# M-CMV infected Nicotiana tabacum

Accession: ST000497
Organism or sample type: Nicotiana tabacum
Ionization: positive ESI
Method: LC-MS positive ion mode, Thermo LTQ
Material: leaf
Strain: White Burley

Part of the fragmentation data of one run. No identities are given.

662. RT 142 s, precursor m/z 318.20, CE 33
(121.02 43)
(178.99 56)
(180.12 62)
(187.08 173)
(205.01 772)
(223.00 21)
(229.04 323)
(247.13 612)
(265.05 1000)
(283.15 39)
(300.85 815)

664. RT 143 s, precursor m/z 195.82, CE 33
(162.92 100)
(163.82 1000)
(177.16 95)
(178.12 49)
(179.09 22)
(181.77 47)

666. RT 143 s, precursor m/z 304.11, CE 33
(199.06 175)
(286.28 202)
(286.94 1000)

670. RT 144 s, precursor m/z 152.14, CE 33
(88.88 21)
(122.95 407)
(124.00 71)
(133.04 51)
(134.94 1000)
(151.98 61)

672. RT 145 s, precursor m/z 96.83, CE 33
(95.92 633)
(96.90 1000)

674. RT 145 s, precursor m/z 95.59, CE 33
(94.85 1000)
(95.86 954)

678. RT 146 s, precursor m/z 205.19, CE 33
(148.97 103)
(158.07 58)
(169.18 104)
(170.12 235)
(174.01 23)
(177.10 23)
(186.07 573)
(187.07 1000)
(188.13 84)

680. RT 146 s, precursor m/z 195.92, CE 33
(162.91 69)
(163.89 1000)
(177.17 104)
(178.15 39)
(179.15 20)
(181.73 41)

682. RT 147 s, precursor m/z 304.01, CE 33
(199.02 230)
(285.09 32)
(286.33 371)
(287.03 1000)

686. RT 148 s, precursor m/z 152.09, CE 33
(88.91 24)
(106.86 31)
(109.02 24)
(123.02 731)
(124.06 143)
(125.08 27)
(132.99 94)
(134.77 1000)
(135.93 25)
(152.09 124)

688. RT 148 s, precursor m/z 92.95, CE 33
(60.91 180)
(65.06 7)
(74.00 15)
(74.77 13)
(91.11 20)
(92.95 1000)

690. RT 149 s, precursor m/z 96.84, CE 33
(95.95 640)
(96.93 1000)

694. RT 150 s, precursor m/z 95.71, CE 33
(94.87 817)
(95.86 1000)

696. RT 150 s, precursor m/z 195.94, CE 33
(149.10 20)
(163.29 189)
(164.07 1000)
(177.11 81)
(178.06 49)
(181.72 46)

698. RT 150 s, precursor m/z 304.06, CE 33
(111.06 21)
(199.03 168)
(225.02 85)
(285.42 37)
(286.75 1000)

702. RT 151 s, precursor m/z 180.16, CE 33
(123.02 21)
(132.01 141)
(132.99 728)
(134.04 763)
(135.09 162)
(144.90 21)
(146.92 34)
(147.91 53)
(151.03 30)
(152.09 24)
(161.04 66)
(162.01 133)
(163.00 1000)
(179.99 24)

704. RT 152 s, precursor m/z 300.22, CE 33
(283.25 1000)

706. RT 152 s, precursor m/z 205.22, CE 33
(148.97 134)
(168.97 83)
(169.92 287)
(174.12 51)
(186.09 459)
(187.04 1000)
(187.97 88)

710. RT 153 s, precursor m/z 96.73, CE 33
(68.88 11)
(96.96 1000)

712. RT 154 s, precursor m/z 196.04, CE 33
(163.25 128)
(164.08 1000)
(177.07 73)
(178.08 42)
(179.05 31)
(181.67 55)

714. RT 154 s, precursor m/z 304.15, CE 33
(199.11 158)
(285.49 31)
(286.86 1000)

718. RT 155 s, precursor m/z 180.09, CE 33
(123.12 24)
(131.98 110)
(133.02 631)
(133.97 563)
(134.96 122)
(146.99 30)
(148.00 53)
(151.04 47)
(152.04 28)
(161.15 123)
(162.21 167)
(163.07 1000)
(180.03 24)

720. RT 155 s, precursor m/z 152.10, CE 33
(88.96 24)
(107.04 34)
(108.93 33)
(123.00 721)
(123.98 149)
(124.88 23)
(132.07 22)
(132.98 111)
(134.10 108)
(134.96 1000)
(136.01 36)
(151.97 99)

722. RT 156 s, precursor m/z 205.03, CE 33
(149.00 82)
(169.01 106)
(169.98 275)
(185.95 530)
(187.07 1000)
(187.94 63)

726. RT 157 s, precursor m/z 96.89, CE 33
(95.77 649)
(96.86 1000)

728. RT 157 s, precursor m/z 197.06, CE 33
(151.24 63)
(164.00 66)
(178.35 129)
(179.11 1000)

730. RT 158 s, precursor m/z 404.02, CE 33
(180.06 39)
(207.00 225)
(225.10 1000)
(386.52 45)

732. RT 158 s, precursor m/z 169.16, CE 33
(150.17 53)
(151.12 1000)
(152.17 38)

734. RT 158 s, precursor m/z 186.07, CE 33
(109.93 1000)
(110.98 78)
(138.07 21)
(139.03 48)
(156.94 94)
(167.00 554)
(168.08 154)
(169.06 377)

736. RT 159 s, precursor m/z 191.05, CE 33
(104.97 50)
(106.88 24)
(118.99 60)
(120.96 25)
(130.98 35)
(140.99 25)
(143.85 31)
(144.90 25)
(146.94 32)
(154.99 29)
(156.14 24)
(157.53 62)
(159.19 55)
(160.06 105)
(161.04 159)
(162.22 27)
(163.32 98)
(164.23 41)
(172.37 652)
(173.02 1000)
(173.97 155)
(190.66 41)
